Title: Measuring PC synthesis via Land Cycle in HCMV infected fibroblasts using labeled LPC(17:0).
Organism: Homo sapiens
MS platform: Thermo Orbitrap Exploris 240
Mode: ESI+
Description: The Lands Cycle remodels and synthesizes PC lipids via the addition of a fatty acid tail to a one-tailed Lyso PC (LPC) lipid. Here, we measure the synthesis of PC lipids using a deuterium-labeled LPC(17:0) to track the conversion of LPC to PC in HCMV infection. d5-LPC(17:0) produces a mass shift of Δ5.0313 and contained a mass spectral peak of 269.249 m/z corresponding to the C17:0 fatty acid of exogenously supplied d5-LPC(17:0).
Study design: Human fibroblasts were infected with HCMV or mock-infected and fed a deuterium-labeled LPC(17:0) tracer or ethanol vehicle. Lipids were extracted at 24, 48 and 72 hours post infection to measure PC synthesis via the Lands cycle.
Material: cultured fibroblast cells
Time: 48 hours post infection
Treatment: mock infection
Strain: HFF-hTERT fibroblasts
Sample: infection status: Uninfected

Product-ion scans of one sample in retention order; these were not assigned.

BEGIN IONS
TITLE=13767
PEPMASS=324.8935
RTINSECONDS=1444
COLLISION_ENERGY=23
50.2841 77
71.7567 64
83.2173 100
96.6482 84
144.5531 76
210.9585 64
213.0432 70
278.3665 70
END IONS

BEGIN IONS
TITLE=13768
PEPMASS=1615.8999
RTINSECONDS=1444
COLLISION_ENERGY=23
188.6179 80
252.3802 90
810.3169 94
1428.4624 100
1466.4283 88
END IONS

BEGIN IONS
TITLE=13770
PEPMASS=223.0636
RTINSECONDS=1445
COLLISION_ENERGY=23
52.9220 22
128.9991 18
202.0889 35
223.0638 100
END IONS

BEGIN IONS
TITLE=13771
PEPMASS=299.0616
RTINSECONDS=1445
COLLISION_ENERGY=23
64.0411 52
73.0931 53
263.0546 65
299.0635 100
END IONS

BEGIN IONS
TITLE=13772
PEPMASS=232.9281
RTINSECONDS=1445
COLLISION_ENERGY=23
155.1132 94
193.0078 100
208.2507 94
211.0377 87
END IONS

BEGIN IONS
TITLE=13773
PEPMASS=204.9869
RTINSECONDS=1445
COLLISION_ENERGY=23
111.8736 9
120.8779 11
127.0918 10
151.1567 11
204.9873 100
END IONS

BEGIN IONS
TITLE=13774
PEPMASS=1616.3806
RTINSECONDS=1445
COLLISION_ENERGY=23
169.1447 71
175.9397 87
191.2864 79
284.6839 74
383.9582 77
594.6210 100
1193.5376 83
1193.7144 85
END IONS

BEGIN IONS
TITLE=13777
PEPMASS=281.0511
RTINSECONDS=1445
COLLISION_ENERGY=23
72.9382 52
171.2186 55
202.0655 89
237.1920 49
281.0517 100
END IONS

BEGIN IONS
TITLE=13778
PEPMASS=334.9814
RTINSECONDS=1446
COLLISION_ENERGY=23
63.9212 61
80.0311 70
92.0694 70
180.8428 65
205.0229 100
206.9778 56
215.0509 66
219.0402 65
293.3437 70
END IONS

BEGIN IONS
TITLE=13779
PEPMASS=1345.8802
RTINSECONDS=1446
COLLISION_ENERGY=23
203.1883 85
259.9334 91
476.0478 72
719.5040 78
856.8761 87
989.6326 100
1126.7637 91
END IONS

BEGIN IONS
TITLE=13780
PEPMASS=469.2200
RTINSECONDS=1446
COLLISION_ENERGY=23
119.0325 36
211.1256 33
325.9599 43
351.2519 32
469.2189 100
END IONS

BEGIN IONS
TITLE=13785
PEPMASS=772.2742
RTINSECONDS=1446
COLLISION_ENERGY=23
80.9478 85
99.0695 80
143.0478 81
149.9741 74
235.0641 84
310.3526 77
369.1222 92
730.4569 100
END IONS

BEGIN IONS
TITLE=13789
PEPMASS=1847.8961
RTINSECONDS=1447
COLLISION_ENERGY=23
158.1478 74
196.5614 84
243.2932 100
336.2650 78
347.4960 74
539.6571 88
645.9474 85
671.7273 82
754.0472 88
868.0544 81
976.6207 80
END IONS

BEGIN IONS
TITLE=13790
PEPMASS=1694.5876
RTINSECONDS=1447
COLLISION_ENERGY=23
187.4294 77
200.9095 92
266.5261 76
381.7617 81
566.9338 100
1141.7828 86
1281.2723 86
1511.8281 86
END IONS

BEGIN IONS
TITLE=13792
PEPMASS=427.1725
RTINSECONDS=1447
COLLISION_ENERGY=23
62.0434 24
77.9565 20
202.0657 44
244.8090 23
302.2472 22
376.9162 30
427.1727 100
END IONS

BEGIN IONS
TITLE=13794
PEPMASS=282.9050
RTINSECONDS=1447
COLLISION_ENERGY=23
53.5248 91
65.7286 100
66.9838 85
69.1060 87
76.8687 93
82.3243 87
103.2067 92
141.7269 93
END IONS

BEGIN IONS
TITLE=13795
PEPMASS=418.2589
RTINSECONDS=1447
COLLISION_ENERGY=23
75.9238 50
188.9318 59
340.3059 47
350.8929 100
END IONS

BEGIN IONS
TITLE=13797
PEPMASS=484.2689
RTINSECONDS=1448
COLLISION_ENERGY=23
65.9647 88
89.0912 95
97.0101 87
149.1254 90
160.9768 94
166.8050 92
189.1312 88
190.1320 100
220.8354 90
221.2288 99
271.7105 87
END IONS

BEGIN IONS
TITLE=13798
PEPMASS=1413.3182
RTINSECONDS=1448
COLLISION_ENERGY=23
155.0105 78
402.4879 85
490.7778 81
614.4307 100
END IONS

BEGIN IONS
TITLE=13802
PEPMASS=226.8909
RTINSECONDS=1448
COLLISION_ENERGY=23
83.0361 96
99.9641 88
122.0400 91
132.9870 90
133.9468 100
226.8913 94
END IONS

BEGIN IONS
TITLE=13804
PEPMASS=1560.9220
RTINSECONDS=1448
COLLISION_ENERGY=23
392.9620 78
414.6723 87
527.8898 89
554.1277 90
569.4807 90
638.5828 96
643.5673 83
805.6185 84
1314.4529 100
END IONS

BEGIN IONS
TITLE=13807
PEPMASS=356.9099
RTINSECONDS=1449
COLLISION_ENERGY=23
62.0266 100
197.0922 85
203.2240 90
END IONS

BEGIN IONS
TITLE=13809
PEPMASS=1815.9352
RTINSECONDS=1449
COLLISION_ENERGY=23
151.8631 82
162.3562 74
570.1891 83
602.4098 99
724.3487 92
726.3097 84
827.4329 100
1172.5079 88
END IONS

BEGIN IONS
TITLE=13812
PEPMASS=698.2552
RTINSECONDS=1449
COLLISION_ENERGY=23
80.9478 74
203.8124 48
239.0955 93
272.0542 51
273.1866 47
295.1030 100
413.1819 62
466.3697 54
592.8311 48
682.5262 46
END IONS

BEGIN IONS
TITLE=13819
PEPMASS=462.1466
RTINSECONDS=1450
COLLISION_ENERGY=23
67.3750 100
67.6569 86
85.1922 86
106.4006 82
108.6821 67
135.6616 74
191.5629 79
364.2233 78
437.1238 89
END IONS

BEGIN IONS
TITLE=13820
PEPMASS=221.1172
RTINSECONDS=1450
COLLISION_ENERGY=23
54.8911 7
58.0726 5
90.9767 47
103.8837 6
130.8655 6
169.9546 6
221.1172 100
END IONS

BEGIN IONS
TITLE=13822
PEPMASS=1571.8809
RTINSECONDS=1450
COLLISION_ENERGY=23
166.6975 99
276.4666 84
303.7351 93
449.4657 95
570.1304 91
581.4097 98
1306.8705 100
END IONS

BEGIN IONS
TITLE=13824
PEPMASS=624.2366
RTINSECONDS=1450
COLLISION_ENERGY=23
144.0418 87
191.9080 78
239.0941 92
250.0500 100
282.1247 93
396.8239 79
402.4085 89
END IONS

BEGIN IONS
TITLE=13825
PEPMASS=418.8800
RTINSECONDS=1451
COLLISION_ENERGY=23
84.9920 60
133.9264 58
150.0778 62
151.0858 72
181.0225 67
202.0656 100
220.9347 64
374.9507 57
END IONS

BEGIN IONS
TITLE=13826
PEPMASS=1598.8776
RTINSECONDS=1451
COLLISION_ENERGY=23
191.6970 73
413.7698 67
414.7406 67
419.6263 70
585.9996 67
641.1837 73
1174.9868 100
1185.9218 76
1292.4554 89
1369.9575 99
END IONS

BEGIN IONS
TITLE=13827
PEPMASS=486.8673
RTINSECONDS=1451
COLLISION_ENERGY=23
60.0011 86
64.9417 100
268.1894 92
296.8100 86
401.7734 77
END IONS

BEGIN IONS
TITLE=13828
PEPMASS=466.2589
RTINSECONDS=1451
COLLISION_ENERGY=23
52.6661 88
55.6241 80
56.8019 93
65.4280 85
72.5099 81
94.4866 81
101.2950 86
108.1737 91
118.6340 100
137.0831 84
191.5935 92
243.5036 94
398.9457 93
445.6300 93
END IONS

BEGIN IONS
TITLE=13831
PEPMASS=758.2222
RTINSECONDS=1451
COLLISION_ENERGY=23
149.0446 10
167.0556 7
221.0848 18
225.0434 9
239.0949 14
281.0501 34
295.1041 11
299.0615 100
341.0172 5
355.0699 45
359.0288 42
415.0367 44
429.0886 65
503.1070 56
END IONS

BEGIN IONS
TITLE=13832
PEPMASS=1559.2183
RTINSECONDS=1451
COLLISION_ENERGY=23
232.2094 81
293.4620 81
352.1787 76
428.0139 91
504.6906 83
567.1276 72
609.2077 89
717.5210 100
820.5220 75
END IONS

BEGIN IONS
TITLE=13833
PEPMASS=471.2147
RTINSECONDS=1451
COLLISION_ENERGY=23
197.9140 21
226.0194 26
303.8229 23
410.0844 24
471.2125 100
END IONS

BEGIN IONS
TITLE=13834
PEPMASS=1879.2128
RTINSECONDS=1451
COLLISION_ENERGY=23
151.8975 75
174.2609 83
180.2464 76
186.4310 77
236.0026 75
244.9728 100
302.6663 71
451.7058 76
478.7906 73
639.6288 86
836.4988 96
END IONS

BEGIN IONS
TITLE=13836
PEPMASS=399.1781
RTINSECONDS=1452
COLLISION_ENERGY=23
91.9495 3
101.9050 3
126.0207 2
145.9568 3
146.0550 3
200.1745 3
216.2219 3
313.3632 3
359.1463 3
399.1778 100
END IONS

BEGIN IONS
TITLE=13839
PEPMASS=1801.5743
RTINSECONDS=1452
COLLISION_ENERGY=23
282.8684 71
287.8253 78
315.5840 76
457.7179 68
920.3285 70
1063.5737 100
END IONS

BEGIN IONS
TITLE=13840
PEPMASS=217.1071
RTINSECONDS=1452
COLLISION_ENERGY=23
48.9031 17
155.0702 27
202.0657 26
217.1066 100
END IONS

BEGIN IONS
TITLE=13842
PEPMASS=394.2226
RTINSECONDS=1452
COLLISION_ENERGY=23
80.9228 62
126.0896 64
202.0657 100
317.9068 66
323.0576 63
END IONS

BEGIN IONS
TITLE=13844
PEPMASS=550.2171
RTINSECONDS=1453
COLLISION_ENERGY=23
124.9524 95
229.9025 96
355.3178 93
357.7343 92
452.7574 100
END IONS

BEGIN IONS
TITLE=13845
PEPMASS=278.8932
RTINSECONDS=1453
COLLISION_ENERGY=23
59.1755 92
123.4472 87
161.0761 100
211.4156 82
260.2967 91
END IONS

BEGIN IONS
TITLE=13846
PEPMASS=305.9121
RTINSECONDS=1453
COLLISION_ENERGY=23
52.6612 72
60.7270 80
61.4145 100
84.7343 78
91.1343 74
105.4752 84
END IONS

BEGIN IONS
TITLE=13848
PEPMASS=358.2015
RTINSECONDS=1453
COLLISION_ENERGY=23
88.0285 81
111.0379 83
132.9782 100
197.1589 80
END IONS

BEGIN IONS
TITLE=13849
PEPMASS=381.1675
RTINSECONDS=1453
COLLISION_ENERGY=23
259.7968 6
332.8512 6
373.0217 6
381.1670 100
END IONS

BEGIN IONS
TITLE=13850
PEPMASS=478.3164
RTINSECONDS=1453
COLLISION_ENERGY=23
75.0864 93
87.0644 96
128.9624 87
146.9254 88
423.2517 79
451.8275 100
451.8693 96
END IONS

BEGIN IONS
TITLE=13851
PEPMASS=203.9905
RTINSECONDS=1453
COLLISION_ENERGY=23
86.9809 16
87.9814 15
88.9780 18
203.9907 100
END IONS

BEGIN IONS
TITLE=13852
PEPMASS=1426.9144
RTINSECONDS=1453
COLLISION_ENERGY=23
343.3755 85
625.7064 79
632.5190 78
684.0246 90
857.6696 100
871.7357 81
892.0796 97
1139.8230 87
1260.5201 90
1394.4296 96
END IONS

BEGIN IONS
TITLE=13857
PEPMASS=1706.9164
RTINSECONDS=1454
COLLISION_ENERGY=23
159.6631 87
237.1716 90
269.6653 87
389.9428 84
431.4336 90
466.2902 87
1555.8246 100
END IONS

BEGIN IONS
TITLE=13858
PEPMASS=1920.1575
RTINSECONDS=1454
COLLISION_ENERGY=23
168.0943 77
179.3307 75
249.0028 78
269.0603 92
274.7189 81
489.4498 86
509.4129 79
513.6346 96
635.7890 87
957.4809 100
966.6207 84
1037.1176 92
END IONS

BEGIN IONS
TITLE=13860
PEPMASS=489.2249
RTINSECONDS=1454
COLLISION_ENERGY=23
79.9996 6
213.8520 6
246.8658 6
418.9955 13
489.2243 100
END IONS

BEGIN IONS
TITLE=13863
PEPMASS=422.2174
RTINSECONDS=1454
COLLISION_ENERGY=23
72.8772 91
84.1090 98
233.0447 89
287.2982 90
299.3111 94
303.9638 83
303.9857 99
305.7540 100
END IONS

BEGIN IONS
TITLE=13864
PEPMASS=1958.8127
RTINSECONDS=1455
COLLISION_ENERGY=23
173.2551 69
176.5210 70
527.5901 66
568.5091 70
624.7305 74
666.1272 66
916.3219 78
1108.4098 100
END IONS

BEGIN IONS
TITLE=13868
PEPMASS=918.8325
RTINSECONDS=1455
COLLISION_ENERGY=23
290.2227 77
290.2447 96
327.1081 86
356.2689 75
363.0252 81
364.1625 97
373.0343 84
421.4639 83
459.9504 91
578.7784 85
726.6234 94
756.7770 100
END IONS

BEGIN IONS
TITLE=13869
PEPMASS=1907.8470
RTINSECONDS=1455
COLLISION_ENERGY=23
165.1444 71
171.9556 55
202.0889 100
213.6012 60
222.3379 60
245.6575 72
565.4049 50
714.8826 54
1016.2343 53
1409.0648 61
END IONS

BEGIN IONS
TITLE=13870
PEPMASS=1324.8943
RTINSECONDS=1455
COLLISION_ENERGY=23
186.0474 76
280.7780 72
290.8797 74
367.3494 100
376.2930 97
END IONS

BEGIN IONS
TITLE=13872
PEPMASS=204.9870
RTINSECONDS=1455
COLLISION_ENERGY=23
64.8819 10
65.0418 9
72.0003 9
81.0212 9
204.9869 100
END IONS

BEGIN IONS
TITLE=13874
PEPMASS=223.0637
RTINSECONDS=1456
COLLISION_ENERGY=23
53.0721 11
131.0853 14
203.0705 12
223.0636 100
END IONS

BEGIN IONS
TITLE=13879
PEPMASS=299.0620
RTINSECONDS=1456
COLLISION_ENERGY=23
202.0870 100
282.8762 78
END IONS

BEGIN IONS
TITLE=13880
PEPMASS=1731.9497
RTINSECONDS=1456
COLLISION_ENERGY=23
164.5202 88
227.8090 86
240.9684 88
309.7563 91
363.6527 92
373.3939 91
555.8500 82
715.7630 91
791.8900 100
1129.2178 92
1180.2518 93
1305.7301 99
END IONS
